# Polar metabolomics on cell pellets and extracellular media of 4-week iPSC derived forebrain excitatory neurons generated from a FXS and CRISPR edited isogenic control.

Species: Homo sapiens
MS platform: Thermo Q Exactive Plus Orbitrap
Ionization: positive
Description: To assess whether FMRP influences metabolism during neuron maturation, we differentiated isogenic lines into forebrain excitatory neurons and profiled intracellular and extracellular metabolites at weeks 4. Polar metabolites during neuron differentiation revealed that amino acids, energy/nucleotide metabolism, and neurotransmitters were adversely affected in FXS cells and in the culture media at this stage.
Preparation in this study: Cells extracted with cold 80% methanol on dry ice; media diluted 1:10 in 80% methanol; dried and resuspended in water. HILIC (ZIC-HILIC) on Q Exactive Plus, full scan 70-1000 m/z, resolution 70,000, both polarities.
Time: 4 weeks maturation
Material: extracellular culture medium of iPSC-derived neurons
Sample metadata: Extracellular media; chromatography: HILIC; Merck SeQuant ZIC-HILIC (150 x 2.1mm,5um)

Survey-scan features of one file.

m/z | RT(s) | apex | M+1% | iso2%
283.070 | 354 | 1.1e6 | 14 | -
130.159 | 356 | 4.2e6 | - | -
147.113 | 356 | 2.0e6 | 8 | -
138.055 | 356 | 1.7e6 | 9 | 25
186.113 | 356 | 1.3e6 | - | -
127.087 | 356 | 9.4e5 | - | -
74.097 | 358 | 5.9e6 | - | -
112.051 | 358 | 3.9e6 | 4 | -
116.071 | 358 | 2.2e6 | - | -
266.075 | 360 | 2.1e6 | 9 | -
244.093 | 360 | 1.3e6 | 10 | -
88.076 | 363 | 4.6e6 | - | -
123.056 | 367 | 1.2e6 | - | -
152.057 | 369 | 1.5e6 | 6 | -
276.196 | 369 | 8.5e5 | 20 | -
74.097 | 370 | 6.0e6 | - | -
111.092 | 370 | 1.8e6 | - | -
127.087 | 370 | 1.2e6 | - | -
282.120 | 371 | 1.7e6 | 17 | -
72.081 | 373 | 1.4e7 | - | -
119.090 | 373 | 1.7e6 | - | -
174.039 | 373 | 1.1e6 | 6 | -
127.050 | 373 | 1.0e6 | - | -
86.097 | 374 | 7.1e6 | - | -
74.097 | 374 | 6.1e6 | - | -
104.071 | 374 | 1.4e6 | - | -
100.112 | 374 | 1.3e6 | - | -
72.081 | 377 | 1.1e8 | - | -
171.113 | 377 | 3.1e6 | - | -
127.050 | 377 | 1.6e6 | - | -
72.081 | 379 | 1.4e8 | 0 | -
132.102 | 380 | 1.4e7 | - | -
118.083 | 380 | 3.3e6 | - | -
118.092 | 380 | 1.3e6 | - | -
129.102 | 380 | 1.1e6 | 7 | -
72.081 | 381 | 2.1e8 | 0 | -
222.116 | 381 | 6.2e6 | - | -
162.050 | 381 | 1.6e6 | - | -
96.081 | 381 | 1.5e6 | 14 | -
80.050 | 381 | 1.3e6 | - | -
118.086 | 383 | 4.9e8 | 6 | -
73.085 | 383 | 1.1e7 | 2 | -
119.084 | 383 | 1.7e6 | - | -
123.103 | 383 | 1.1e6 | - | -
70.066 | 383 | 1.0e6 | - | -
222.097 | 383 | 9.8e5 | - | -
72.081 | 384 | 2.1e8 | 0 | -
159.113 | 384 | 5.8e6 | 8 | -
308.134 | 386 | 3.7e6 | 15 | -
118.090 | 386 | 2.5e6 | - | -
70.066 | 389 | 3.1e7 | - | -
74.097 | 389 | 5.1e6 | - | -
342.118 | 389 | 2.0e6 | 21 | -
125.071 | 390 | 7.3e5 | - | -
116.052 | 391 | 9.3e5 | - | -
117.068 | 393 | 6.1e6 | - | -
116.061 | 393 | 2.8e6 | - | -
116.112 | 393 | 2.2e6 | - | -
337.179 | 393 | 2.0e6 | - | -
192.576 | 393 | 1.4e6 | - | -
116.086 | 393 | 9.9e5 | - | -
116.074 | 394 | 7.6e6 | - | -
116.065 | 394 | 5.3e6 | - | -
368.166 | 394 | 4.2e6 | 24 | 18
138.053 | 394 | 3.5e6 | - | -
160.035 | 394 | 3.0e6 | - | -
121.088 | 394 | 2.9e6 | - | -
116.031 | 394 | 2.4e6 | - | -
116.083 | 394 | 2.1e6 | - | -
310.107 | 394 | 1.1e6 | - | -
384.144 | 394 | 1.1e6 | - | -
117.074 | 396 | 1.1e8 | 3 | 1
70.066 | 396 | 1.0e8 | 0 | -
157.097 | 396 | 1.0e7 | 8 | -
182.092 | 396 | 1.5e6 | - | -
244.098 | 396 | 1.3e6 | - | -
231.134 | 396 | 9.1e5 | - | -
116.071 | 397 | 2.0e9 | 0 | -
71.069 | 397 | 7.7e6 | - | -
98.060 | 399 | 1.1e6 | - | -
70.064 | 399 | 8.1e5 | - | -
116.076 | 400 | 9.1e6 | - | -
250.051 | 400 | 2.7e6 | - | -
116.111 | 400 | 2.4e6 | - | -
116.067 | 401 | 1.4e7 | - | -
234.077 | 401 | 6.0e6 | - | -
147.044 | 401 | 1.3e6 | - | -
116.084 | 403 | 2.1e6 | - | -
70.066 | 404 | 5.4e7 | - | -
182.081 | 404 | 2.4e7 | 10 | -
123.044 | 404 | 2.3e6 | - | -
119.049 | 404 | 1.5e6 | - | -
91.055 | 404 | 9.7e5 | - | -
136.076 | 406 | 6.6e6 | 11 | -
165.055 | 406 | 6.1e6 | 8 | -
226.045 | 406 | 1.6e6 | - | -
90.092 | 407 | 1.1e6 | - | -
72.081 | 410 | 5.5e6 | - | -
117.068 | 410 | 1.2e6 | - | -
111.092 | 411 | 1.5e6 | - | -
115.123 | 411 | 1.3e6 | - | -
172.097 | 411 | 8.7e5 | - | -
163.116 | 413 | 1.6e6 | - | -
74.097 | 414 | 6.8e6 | - | -
218.102 | 416 | 1.5e6 | 10 | -
104.071 | 416 | 1.4e6 | 5 | -
146.165 | 416 | 9.8e5 | - | -
122.081 | 417 | 8.7e6 | 4 | -
162.113 | 421 | 1.5e8 | 8 | 1
123.041 | 421 | 8.2e5 | 12 | -
124.087 | 421 | 8.0e5 | 9 | -
128.954 | 423 | 1.1e6 | - | -
146.118 | 423 | 1.0e6 | 8 | -
88.076 | 424 | 4.5e6 | - | -
124.087 | 426 | 7.8e5 | - | -
97.076 | 426 | 7.8e5 | - | -
117.074 | 427 | 1.1e6 | - | -
100.113 | 427 | 8.5e5 | - | -
166.053 | 429 | 1.7e6 | 6 | 6
74.097 | 436 | 7.1e6 | - | -
255.101 | 436 | 2.8e6 | 10 | 6
259.093 | 436 | 8.2e5 | 13 | -
74.097 | 439 | 5.9e6 | - | -
294.118 | 440 | 2.6e7 | 13 | 2
168.077 | 440 | 2.2e6 | 8 | -
276.108 | 440 | 1.4e6 | 15 | -
132.102 | 441 | 8.1e6 | - | -
86.097 | 441 | 4.4e6 | - | -
158.154 | 443 | 8.1e5 | 10 | -
713.067 | 444 | 8.3e5 | 8 | 79
381.129 | 449 | 1.3e6 | 17 | -
111.092 | 450 | 1.9e6 | - | -
90.092 | 453 | 8.5e5 | 5 | -
156.077 | 454 | 1.7e6 | - | -
111.092 | 456 | 2.0e6 | - | -
205.068 | 456 | 1.0e6 | 9 | -
74.061 | 457 | 8.6e6 | - | -
130.159 | 457 | 1.5e6 | - | -
97.077 | 457 | 7.9e5 | - | -
164.029 | 459 | 2.9e6 | 5 | -
305.070 | 459 | 7.5e5 | - | -
88.076 | 460 | 4.4e6 | - | -
234.077 | 460 | 3.8e6 | 8 | -
365.105 | 460 | 8.2e5 | - | -
222.116 | 462 | 7.0e6 | 10 | 5
113.108 | 462 | 3.8e6 | - | -
125.071 | 462 | 1.0e6 | - | -
120.066 | 463 | 2.3e8 | 0 | 1
102.055 | 463 | 4.6e7 | 5 | 1
74.061 | 463 | 4.4e7 | 3 | -
212.095 | 463 | 3.2e7 | 8 | 4
121.069 | 463 | 1.0e7 | 12 | -
195.080 | 463 | 2.2e6 | - | -
84.045 | 463 | 1.7e6 | - | -
161.092 | 463 | 1.5e6 | - | -
146.081 | 463 | 1.2e6 | 11 | -
217.062 | 463 | 1.1e6 | - | -
98.061 | 463 | 8.7e5 | - | -
213.091 | 463 | 8.5e5 | - | -
143.082 | 463 | 8.1e5 | - | -
244.098 | 463 | 7.4e5 | - | -
115.087 | 463 | 7.2e5 | - | -
133.069 | 464 | 2.3e6 | 15 | -
131.118 | 464 | 1.3e6 | - | -
97.077 | 464 | 1.2e6 | - | -
74.061 | 466 | 3.7e7 | 4 | -
118.087 | 466 | 5.7e6 | - | -
132.066 | 467 | 6.2e7 | 5 | 1
110.072 | 467 | 4.3e7 | 7 | -
86.061 | 467 | 5.9e6 | 4 | -
88.076 | 467 | 4.5e6 | - | -
106.087 | 467 | 2.4e6 | - | -
157.074 | 467 | 1.9e6 | - | -
115.123 | 467 | 1.3e6 | - | -
114.055 | 467 | 1.1e6 | - | -
139.123 | 467 | 9.5e5 | 16 | -
95.061 | 469 | 2.0e6 | - | -
292.103 | 469 | 8.1e5 | 12 | -
90.055 | 470 | 3.8e6 | - | -
157.074 | 470 | 2.2e6 | - | -
114.067 | 470 | 1.5e6 | - | -
162.097 | 470 | 1.5e6 | - | -
138.103 | 470 | 1.2e6 | - | -
156.077 | 472 | 2.0e8 | 7 | -
132.077 | 472 | 1.1e8 | 5 | 1
110.072 | 472 | 5.2e7 | 6 | -
258.110 | 472 | 3.6e7 | 8 | 1
113.108 | 472 | 3.7e6 | - | -
83.061 | 472 | 2.7e6 | - | -
93.045 | 472 | 1.8e6 | - | -
104.107 | 472 | 1.4e6 | 6 | -
296.066 | 472 | 1.2e6 | - | -
133.074 | 472 | 1.2e6 | - | -
112.087 | 472 | 8.1e5 | - | -
178.059 | 473 | 1.0e7 | 7 | -
90.055 | 473 | 6.5e6 | 3 | -
280.092 | 473 | 4.3e6 | 8 | -
106.087 | 474 | 3.5e6 | 5 | 3
129.066 | 474 | 1.4e6 | 9 | -
200.041 | 476 | 1.6e6 | - | -
138.103 | 476 | 1.3e6 | - | -
367.066 | 477 | 2.4e6 | - | -
111.075 | 477 | 2.2e6 | - | -
389.048 | 477 | 8.3e5 | - | -
88.076 | 479 | 4.9e6 | - | -
111.056 | 479 | 1.6e6 | - | -
146.165 | 479 | 1.4e6 | - | -
369.061 | 479 | 9.3e5 | - | -
182.093 | 479 | 8.5e5 | - | -
113.108 | 480 | 3.8e6 | - | -
159.149 | 480 | 1.9e6 | - | -
90.056 | 482 | 1.7e6 | - | -
169.058 | 482 | 1.3e6 | - | -
130.050 | 483 | 4.7e7 | - | -
84.045 | 483 | 9.9e6 | - | -
72.081 | 484 | 3.9e6 | - | -
111.056 | 484 | 1.7e6 | 7 | -
100.113 | 484 | 9.2e5 | - | -
86.097 | 486 | 4.0e6 | - | -
159.149 | 486 | 2.3e6 | 12 | -
146.092 | 486 | 7.9e5 | - | -
130.045 | 486 | 7.6e5 | - | -
147.076 | 489 | 1.2e8 | 0 | 1
130.050 | 489 | 1.1e8 | 6 | 1
84.045 | 489 | 2.4e7 | 5 | -
171.076 | 489 | 8.6e6 | 7 | -
148.080 | 489 | 6.9e6 | 2 | -
151.048 | 489 | 1.2e6 | 7 | -
148.074 | 489 | 1.0e6 | - | -
169.058 | 490 | 9.2e6 | 4 | -
191.040 | 490 | 2.6e6 | 6 | -
185.032 | 490 | 9.3e5 | - | -
132.102 | 492 | 5.6e6 | - | -
74.097 | 493 | 7.9e6 | - | -
86.097 | 493 | 3.5e6 | - | -
234.077 | 493 | 2.7e6 | 8 | 6
101.071 | 493 | 2.3e6 | 6 | -
131.118 | 494 | 5.5e6 | 8 | -
365.105 | 494 | 4.7e6 | 14 | 3
111.092 | 494 | 2.0e6 | - | -
133.061 | 496 | 4.0e6 | 5 | -
123.056 | 496 | 1.4e6 | - | -
177.025 | 497 | 1.1e6 | 7 | -
90.092 | 502 | 9.6e5 | - | -
74.061 | 505 | 1.0e6 | - | -
200.041 | 505 | 8.6e5 | - | -
111.056 | 506 | 1.3e6 | - | -
111.075 | 510 | 1.4e6 | - | -
119.065 | 510 | 1.0e6 | - | -
250.051 | 512 | 1.3e6 | - | -
156.077 | 513 | 1.0e8 | 7 | -
150.014 | 513 | 1.7e6 | 6 | -
95.061 | 513 | 1.3e6 | - | -
140.043 | 513 | 9.6e5 | - | -
76.040 | 513 | 8.6e5 | - | -
118.061 | 515 | 6.4e7 | 0 | -
74.097 | 515 | 8.1e6 | - | -
106.050 | 515 | 8.0e6 | 3 | 1
116.071 | 515 | 4.3e6 | - | -
119.065 | 515 | 2.1e6 | - | -
111.075 | 515 | 1.4e6 | - | -
111.056 | 515 | 1.3e6 | - | -
88.040 | 515 | 7.6e5 | - | -
119.058 | 515 | 7.5e5 | - | -
101.035 | 515 | 7.4e5 | - | -
83.061 | 516 | 2.5e6 | - | -
146.165 | 516 | 1.6e6 | 9 | -
329.149 | 516 | 1.4e6 | 11 | -
90.092 | 516 | 9.0e5 | - | -
111.092 | 519 | 2.0e6 | - | -
206.055 | 519 | 1.3e6 | - | -
139.123 | 519 | 9.6e5 | - | -
74.061 | 519 | 9.5e5 | - | -
87.092 | 519 | 7.7e5 | - | -
184.073 | 520 | 2.1e7 | 5 | 1
111.056 | 527 | 1.1e6 | - | -
74.097 | 533 | 7.2e6 | - | -
86.097 | 533 | 2.7e6 | - | -
74.097 | 536 | 8.3e6 | - | -
171.149 | 536 | 3.5e6 | - | -
128.954 | 536 | 8.5e5 | - | -
296.098 | 536 | 8.0e5 | 14 | -
276.119 | 538 | 7.9e5 | 13 | -
100.113 | 545 | 9.3e5 | - | -
87.092 | 546 | 7.5e5 | - | -
130.159 | 552 | 1.4e6 | - | -
323.108 | 554 | 7.5e5 | 14 | -
74.097 | 555 | 9.3e6 | - | -
115.123 | 555 | 1.6e6 | - | -
87.092 | 555 | 7.3e5 | - | -
116.071 | 558 | 4.3e6 | - | -
132.102 | 558 | 4.3e6 | - | -
156.077 | 559 | 4.6e7 | 7 | -
86.097 | 559 | 2.5e6 | - | -
239.014 | 559 | 2.5e6 | 7 | -
95.061 | 559 | 7.4e5 | 7 | -
74.097 | 566 | 9.0e6 | 5 | -
100.113 | 568 | 1.0e6 | - | -
96.081 | 568 | 7.4e5 | - | -
74.097 | 569 | 9.0e6 | 5 | -
104.107 | 572 | 1.0e7 | 5 | -
114.092 | 574 | 3.0e6 | - | -
74.061 | 574 | 9.4e5 | - | -
111.092 | 575 | 2.4e6 | - | -
87.092 | 575 | 7.4e5 | - | -
88.076 | 577 | 5.3e6 | - | -
171.149 | 577 | 3.6e6 | - | -
144.048 | 578 | 1.1e6 | - | -
104.107 | 579 | 2.0e7 | 6 | -
131.118 | 579 | 8.6e6 | 6 | -
114.092 | 579 | 3.8e6 | 8 | -
74.097 | 581 | 8.1e6 | - | -
88.076 | 587 | 5.0e6 | - | -
90.092 | 587 | 1.1e6 | - | -
88.076 | 590 | 5.1e6 | - | -
142.948 | 590 | 8.6e5 | - | -
100.112 | 591 | 9.7e5 | - | -
130.159 | 592 | 1.5e6 | - | -
265.112 | 597 | 4.1e7 | 13 | 4
122.072 | 597 | 1.2e7 | 6 | -
144.048 | 597 | 5.2e6 | 6 | 5
110.072 | 597 | 3.4e6 | - | -
100.113 | 597 | 1.1e6 | - | -
156.077 | 598 | 1.3e7 | - | -
86.097 | 598 | 2.3e6 | - | -
123.056 | 598 | 1.6e6 | - | -
104.107 | 603 | 1.2e6 | - | -
142.948 | 605 | 8.3e5 | - | -
90.092 | 610 | 1.0e6 | - | -
86.097 | 611 | 2.1e6 | - | -
110.072 | 613 | 3.8e6 | - | -
111.092 | 613 | 2.3e6 | - | -
123.056 | 613 | 1.9e6 | - | -
139.123 | 613 | 8.7e5 | - | -
156.077 | 614 | 1.4e7 | - | -
442.147 | 614 | 8.8e5 | 22 | -
130.159 | 616 | 1.6e6 | - | -
156.077 | 618 | 1.3e7 | - | -
116.071 | 618 | 3.5e6 | - | -
142.948 | 618 | 7.3e5 | - | -
88.076 | 621 | 5.5e6 | - | -
87.092 | 623 | 9.2e5 | 6 | -
146.165 | 623 | 9.0e5 | 7 | -
74.097 | 624 | 9.2e6 | - | -
111.092 | 624 | 2.2e6 | - | -
90.092 | 624 | 1.5e6 | - | -
130.159 | 624 | 1.4e6 | - | -
83.061 | 624 | 9.0e5 | - | -
88.076 | 633 | 5.5e6 | - | -
100.113 | 633 | 1.1e6 | - | -
203.150 | 634 | 8.9e6 | 8 | -
139.123 | 636 | 7.8e5 | - | -
267.174 | 640 | 1.0e6 | 13 | -
74.097 | 645 | 8.7e6 | - | -
130.159 | 645 | 1.3e6 | - | -
114.092 | 656 | 1.1e6 | - | -
88.076 | 658 | 5.1e6 | - | -
156.077 | 659 | 8.3e6 | - | -
116.071 | 659 | 4.7e6 | - | -
87.092 | 666 | 7.2e5 | 5 | -
88.076 | 668 | 4.7e6 | - | -
88.076 | 672 | 4.7e6 | - | -
74.097 | 676 | 7.2e6 | - | -
189.160 | 676 | 7.7e5 | 10 | -
110.072 | 681 | 1.5e6 | - | -
100.113 | 681 | 9.5e5 | - | -
88.076 | 682 | 4.6e6 | - | -
115.087 | 688 | 1.6e6 | 6 | -
116.071 | 689 | 8.5e6 | 6 | -
133.097 | 691 | 5.7e6 | 5 | -
88.076 | 692 | 4.8e6 | - | -
156.077 | 692 | 4.2e6 | - | -
115.087 | 692 | 1.7e6 | 6 | 3
146.165 | 692 | 1.1e6 | - | -
70.066 | 692 | 7.6e5 | 7 | -
130.159 | 695 | 1.2e6 | - | -
88.076 | 700 | 4.8e6 | - | -
100.113 | 700 | 1.0e6 | - | -
156.077 | 704 | 3.5e6 | - | -
111.092 | 705 | 1.7e6 | - | -
87.092 | 707 | 8.1e5 | - | -
74.097 | 718 | 8.1e6 | - | -
128.954 | 718 | 1.7e6 | - | -
123.041 | 721 | 1.4e6 | - | -
137.071 | 724 | 4.9e7 | 8 | -
123.056 | 724 | 2.2e6 | - | -
130.159 | 724 | 1.3e6 | - | -
100.113 | 724 | 1.0e6 | - | -
146.165 | 726 | 1.2e6 | - | -
88.076 | 727 | 5.3e6 | - | -
87.092 | 727 | 8.5e5 | - | -
74.097 | 733 | 8.6e6 | - | -
131.118 | 733 | 1.6e6 | - | -
130.159 | 733 | 1.4e6 | - | -
100.113 | 737 | 1.0e6 | - | -
88.076 | 740 | 5.3e6 | - | -
130.086 | 743 | 7.3e6 | - | -
84.081 | 743 | 3.1e6 | - | -
156.077 | 744 | 4.6e6 | - | -
146.165 | 750 | 1.2e6 | - | -
